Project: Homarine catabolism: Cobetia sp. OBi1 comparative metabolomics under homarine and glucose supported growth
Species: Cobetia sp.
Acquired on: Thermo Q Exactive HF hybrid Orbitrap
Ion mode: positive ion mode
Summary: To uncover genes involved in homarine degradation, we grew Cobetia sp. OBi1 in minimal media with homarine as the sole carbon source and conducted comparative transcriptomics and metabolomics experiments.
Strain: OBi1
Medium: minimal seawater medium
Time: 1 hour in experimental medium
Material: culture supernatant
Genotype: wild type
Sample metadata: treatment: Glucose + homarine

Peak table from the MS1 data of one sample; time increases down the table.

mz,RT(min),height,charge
451.198,7.90,3.3e4,-
128.048,7.90,3.1e4,-
128.107,7.90,2.6e4,-
170.027,7.90,2.4e4,-
344.165,7.90,2.3e4,-
167.107,7.90,2.1e4,-
136.076,7.90,2.0e4,-
79.042,7.90,1.8e4,-
240.233,7.90,1.7e4,-
294.952,7.90,1.7e4,-
251.223,7.91,2.3e4,-
162.076,7.93,3.1e4,-
318.080,7.93,2.6e4,-
166.087,7.93,2.6e4,-
122.072,7.94,1.0e5,-
250.051,7.94,8.6e4,-
185.165,7.94,2.7e4,-
436.343,7.94,2.6e4,-
126.055,7.94,2.5e4,-
342.107,7.94,2.0e4,-
215.089,7.94,1.9e4,-
238.154,7.94,1.8e4,-
60.058,7.96,1.2e5,-
162.113,7.96,3.5e4,-
211.108,7.96,2.5e4,-
140.107,7.96,2.1e4,-
180.102,7.96,2.0e4,-
182.191,7.96,1.8e4,-
196.081,7.96,1.8e4,-
246.134,7.96,1.8e4,-
200.129,7.96,1.7e4,-
137.108,7.98,2.8e4,-
63.064,7.98,2.6e4,-
217.108,7.99,3.1e4,-
192.139,7.99,2.9e4,-
199.127,7.99,2.5e4,-
135.077,7.99,2.3e4,-
150.113,7.99,2.3e4,-
251.985,7.99,2.2e4,-
77.039,7.99,2.1e4,-
162.103,8.01,2.0e4,-
323.057,8.01,1.8e4,-
138.066,8.02,3.2e4,-
126.092,8.02,2.9e4,-
210.124,8.02,2.9e4,-
227.212,8.02,2.7e4,-
160.108,8.04,3.2e4,-
101.035,8.04,2.1e4,-
185.092,8.04,2.0e4,-
211.170,8.04,2.0e4,-
116.127,8.04,2.0e4,-
160.097,8.04,1.9e4,-
127.123,8.04,1.9e4,-
208.021,8.04,1.8e4,-
130.061,8.04,1.8e4,-
123.056,8.05,6.3e4,-
108.056,8.05,1.9e4,-
131.045,8.05,1.9e4,-
318.301,8.05,1.8e4,-
537.144,8.05,1.6e4,-
106.053,8.07,4.4e4,-
82.946,8.07,2.4e4,-
543.151,8.07,2.0e4,-
147.113,8.07,1.9e4,-
100.040,8.08,6.0e4,-
299.044,8.08,5.2e4,-
127.062,8.08,3.9e4,-
156.139,8.08,2.3e4,-
123.117,8.08,1.8e4,-
354.052,8.10,1.2e5,-
146.081,8.10,5.0e4,-
358.130,8.10,2.4e4,-
155.118,8.10,2.0e4,-
138.974,8.12,4.5e4,-
327.206,8.12,4.3e4,-
242.223,8.12,4.2e4,-
384.403,8.12,3.0e4,-
216.095,8.12,2.6e4,-
102.034,8.12,2.4e4,-
312.230,8.12,2.1e4,-
210.029,8.12,2.1e4,-
383.115,8.12,1.9e4,-
157.098,8.13,5.6e4,-
153.091,8.13,5.6e4,-
272.096,8.13,5.3e4,-
234.186,8.13,3.8e4,-
282.031,8.13,2.4e4,-
220.170,8.13,2.0e4,-
117.066,8.15,4.4e4,-
294.207,8.15,2.4e4,-
84.045,8.15,2.0e4,-
180.102,8.15,2.0e4,-
117.103,8.15,1.9e4,-
310.311,8.15,1.9e4,-
334.311,8.15,1.9e4,-
536.166,8.15,1.9e4,-
189.135,8.15,1.8e4,-
96.922,8.15,1.8e4,-
313.176,8.15,1.8e4,-
117.114,8.16,6.4e4,-
80.949,8.16,6.2e4,-
106.053,8.16,4.6e4,-
119.090,8.16,2.2e4,-
105.045,8.18,5.9e4,-
521.170,8.18,5.9e4,-
140.071,8.18,3.4e4,-
237.936,8.18,3.3e4,-
109.102,8.18,2.9e4,-
292.036,8.18,2.4e4,-
177.114,8.18,2.1e4,-
520.356,8.18,1.9e4,-
324.097,8.19,2.6e4,-
145.080,8.19,2.5e4,-
132.077,8.19,2.3e4,-
161.056,8.19,1.9e4,-
301.163,8.19,1.8e4,-
60.058,8.21,1.2e5,-
222.113,8.21,1.1e5,-
164.137,8.21,2.8e4,-
130.061,8.21,2.5e4,-
332.186,8.21,2.5e4,-
336.053,8.21,2.1e4,-
207.124,8.21,2.0e4,-
155.087,8.21,2.0e4,-
73.085,8.21,1.9e4,-
493.328,8.21,1.9e4,-
297.192,8.21,1.7e4,-
176.092,8.23,4.5e4,-
289.176,8.23,3.2e4,-
121.029,8.23,2.8e4,-
131.082,8.23,2.1e4,-
260.150,8.23,1.9e4,-
191.054,8.23,1.6e4,-
376.117,8.24,3.8e4,-
202.217,8.24,2.5e4,-
284.295,8.24,2.2e4,-
115.095,8.24,1.8e4,-
388.212,8.26,2.3e4,-
175.098,8.26,1.7e4,-
188.128,8.26,1.7e4,-
79.125,8.27,4.8e4,-
158.097,8.27,2.1e4,-
403.083,8.27,1.8e4,-
125.131,8.29,1.2e5,-
167.163,8.29,2.7e4,-
106.075,8.29,1.9e4,-
72.045,8.29,1.8e4,-
115.965,8.29,1.7e4,-
258.280,8.29,1.7e4,-
331.083,8.30,2.8e4,-
349.166,8.30,2.3e4,-
87.064,8.30,2.1e4,-
152.071,8.30,2.0e4,-
193.159,8.30,1.9e4,-
158.118,8.30,1.8e4,-
258.118,8.32,9.7e4,-
138.028,8.32,6.9e4,-
364.236,8.32,6.1e4,-
88.113,8.32,4.7e4,-
196.081,8.32,2.9e4,-
246.243,8.32,2.8e4,-
140.127,8.32,2.7e4,-
147.077,8.32,2.7e4,-
178.040,8.32,2.7e4,-
124.076,8.32,2.3e4,-
213.094,8.32,2.2e4,-
140.107,8.32,1.9e4,-
156.052,8.34,9.0e4,-
152.057,8.34,4.1e4,-
216.107,8.34,2.8e4,-
204.114,8.34,2.5e4,-
218.103,8.34,2.3e4,-
475.298,8.34,1.6e4,-
202.108,8.35,2.7e4,-
371.093,8.35,2.5e4,-
150.113,8.35,1.9e4,-
105.034,8.35,1.8e4,-
156.061,8.35,1.8e4,-
198.149,8.35,1.7e4,-
139.018,8.37,1.4e5,-
193.010,8.37,9.6e4,-
415.135,8.37,5.2e4,-
393.153,8.37,5.2e4,-
228.144,8.37,2.3e4,-
316.285,8.37,2.3e4,-
73.085,8.38,2.1e4,-
406.057,8.38,2.1e4,-
197.017,8.38,1.7e4,-
154.057,8.40,1.2e5,-
112.062,8.40,9.4e4,-
411.990,8.40,5.1e4,-
106.053,8.40,4.9e4,-
213.108,8.40,4.8e4,-
247.167,8.40,3.0e4,-
134.072,8.40,2.7e4,-
188.128,8.40,2.6e4,-
174.113,8.40,1.8e4,-
136.076,8.40,1.7e4,-
236.150,8.41,4.1e4,-
127.062,8.41,2.7e4,-
217.089,8.41,2.3e4,-
172.133,8.41,2.2e4,-
202.964,8.41,1.9e4,-
218.063,8.43,2.9e4,-
153.066,8.43,2.4e4,-
395.053,8.43,2.4e4,-
185.076,8.43,2.3e4,-
167.093,8.43,2.2e4,-
126.092,8.43,1.7e4,-
97.051,8.43,1.7e4,-
210.197,8.45,3.7e4,-
105.068,8.45,2.2e4,-
114.055,8.46,2.8e4,-
216.095,8.46,2.5e4,-
273.127,8.46,2.3e4,-
202.108,8.46,2.2e4,-
171.077,8.46,2.1e4,-
126.103,8.46,2.1e4,-
277.083,8.48,3.6e4,-
120.056,8.48,2.6e4,-
708.512,8.48,2.3e4,-
85.040,8.48,2.2e4,-
219.048,8.48,2.0e4,-
212.075,8.49,7.2e4,-
400.036,8.49,3.0e4,-
198.124,8.49,2.4e4,-
196.013,8.49,2.2e4,-
284.295,8.49,2.2e4,-
102.055,8.49,2.0e4,-
101.080,8.49,1.8e4,-
232.155,8.51,7.2e4,-
132.066,8.51,4.5e4,-
140.144,8.51,2.3e4,-
121.032,8.51,2.1e4,-
202.217,8.51,1.9e4,-
229.073,8.51,1.8e4,-
436.343,8.52,2.8e4,-
275.278,8.52,2.0e4,-
243.207,8.52,2.0e4,-
403.083,8.52,1.7e4,-
115.095,8.54,1.8e4,-
129.103,8.56,8.3e4,-
106.053,8.56,4.5e4,-
202.054,8.56,4.3e4,-
257.151,8.56,3.7e4,-
318.301,8.56,1.8e4,-
407.050,8.56,1.8e4,-
128.057,8.56,1.7e4,-
157.170,8.57,4.3e4,-
166.059,8.57,3.6e4,-
107.071,8.57,3.0e4,-
189.950,8.57,2.6e4,-
413.988,8.57,1.9e4,-
256.166,8.57,1.7e4,-
127.073,8.59,1.0e5,-
361.184,8.59,3.9e4,-
191.948,8.59,2.6e4,-
220.170,8.59,2.2e4,-
124.076,8.59,2.1e4,-
128.071,8.59,2.0e4,-
117.103,8.59,2.0e4,-
134.082,8.59,2.0e4,-
129.066,8.62,4.9e4,-
333.169,8.62,2.5e4,-
153.066,8.62,2.0e4,-
260.151,8.62,1.9e4,-
148.112,8.62,1.7e4,-
60.058,8.63,1.3e5,-
133.061,8.65,5.6e4,-
84.081,8.65,4.1e4,-
372.062,8.65,2.7e4,-
224.909,8.65,1.8e4,-
200.059,8.66,3.9e4,-
294.207,8.66,2.3e4,-
371.093,8.66,2.2e4,-
536.166,8.66,2.0e4,-
153.077,8.68,2.4e4,-
166.087,8.68,2.3e4,-
106.075,8.68,2.2e4,-
317.084,8.68,2.0e4,-
186.197,8.68,1.7e4,-
182.082,8.69,4.7e4,-
115.051,8.69,3.8e4,-
282.031,8.69,2.1e4,-
417.120,8.69,2.0e4,-
272.143,8.69,1.9e4,-
206.103,8.71,4.3e4,-
227.212,8.71,2.4e4,-
117.103,8.71,1.7e4,-
144.102,8.72,2.6e4,-
278.904,8.72,2.4e4,-
227.857,8.72,2.1e4,-
156.139,8.72,1.8e4,-
391.961,8.74,3.1e4,-
218.103,8.74,2.4e4,-
384.403,8.74,2.0e4,-
358.130,8.74,1.7e4,-
236.074,8.76,3.0e4,-
101.080,8.76,1.8e4,-
60.058,8.77,1.1e5,-
173.129,8.77,3.1e4,-
136.076,8.77,2.4e4,-
128.107,8.77,2.2e4,-
196.995,8.77,1.8e4,-
172.153,8.79,2.4e4,-
147.081,8.79,2.2e4,-
186.186,8.79,2.1e4,-
153.091,8.79,1.7e4,-
235.129,8.80,4.3e4,-
159.113,8.80,2.1e4,-
286.249,8.80,1.7e4,-
167.093,8.82,2.2e4,-
227.860,8.82,2.0e4,-
168.066,8.83,3.1e4,-
370.983,8.83,1.7e4,-
142.080,8.83,1.6e4,-
148.097,8.85,7.1e4,-
106.053,8.85,3.9e4,-
91.042,8.85,2.8e4,-
211.011,8.85,2.8e4,-
182.048,8.85,2.6e4,-
228.123,8.85,1.9e4,-
68.050,8.85,1.8e4,-
126.103,8.86,2.2e4,-
167.107,8.86,1.8e4,-
285.201,8.86,1.8e4,-
145.080,8.86,1.6e4,-
336.053,8.88,3.1e4,-
213.036,8.88,2.8e4,-
294.207,8.88,2.3e4,-
332.186,8.88,2.0e4,-
407.171,8.89,1.5e5,-
213.060,8.89,1.2e5,-
242.223,8.89,2.3e4,-
60.058,8.91,1.1e5,-
166.054,8.91,6.5e4,-
134.081,8.91,5.7e4,-
207.028,8.91,3.9e4,-
247.050,8.91,3.3e4,-
126.055,8.91,2.4e4,-
413.988,8.91,2.4e4,-
318.080,8.91,2.3e4,-
170.072,8.91,2.3e4,-
230.093,8.91,2.0e4,-
189.087,8.91,1.8e4,-
393.085,8.91,1.8e4,-
74.024,8.93,4.2e4,-
314.147,8.93,2.9e4,-
227.857,8.93,2.6e4,-
137.108,8.93,2.4e4,-
302.306,8.93,2.2e4,-
469.939,8.93,2.1e4,-
135.077,8.93,2.1e4,-
721.508,8.93,2.0e4,-
78.046,8.94,2.7e4,-
129.077,8.94,2.7e4,-
400.888,8.94,2.6e4,-
371.093,8.94,1.8e4,-
102.056,8.96,5.7e4,-
171.077,8.96,4.3e4,-
278.904,8.96,2.2e4,-
211.170,8.96,1.9e4,-
106.053,8.97,4.6e4,-
262.165,8.97,3.8e4,-
251.223,8.97,2.2e4,-
215.089,8.97,2.0e4,-
159.113,8.97,1.8e4,-
130.050,8.99,1.4e5,-
474.894,8.99,2.7e4,-
125.119,8.99,2.4e4,-
388.213,8.99,1.9e4,-
105.067,8.99,1.8e4,-
179.990,8.99,1.7e4,-
115.087,9.00,1.4e5,-
84.045,9.00,1.3e5,-
162.089,9.00,3.6e4,-
216.096,9.00,2.9e4,-
143.045,9.00,2.5e4,-
316.285,9.00,2.0e4,-
152.071,9.02,2.0e4,-
76.104,9.03,9.4e4,-
360.207,9.03,4.2e4,-
431.149,9.03,2.5e4,-
140.127,9.03,2.5e4,-
148.112,9.03,2.2e4,-
241.004,9.03,1.9e4,-
119.090,9.03,1.8e4,-
330.264,9.03,1.8e4,-
373.096,9.05,1.2e5,-
418.153,9.05,4.7e4,-
124.112,9.05,3.4e4,-
75.097,9.05,2.8e4,-
102.034,9.05,2.7e4,-
199.049,9.05,2.6e4,-
128.107,9.05,2.6e4,-
227.860,9.05,2.4e4,-
219.145,9.05,2.2e4,-
201.092,9.05,1.9e4,-
82.066,9.05,1.9e4,-
120.096,9.06,3.6e4,-
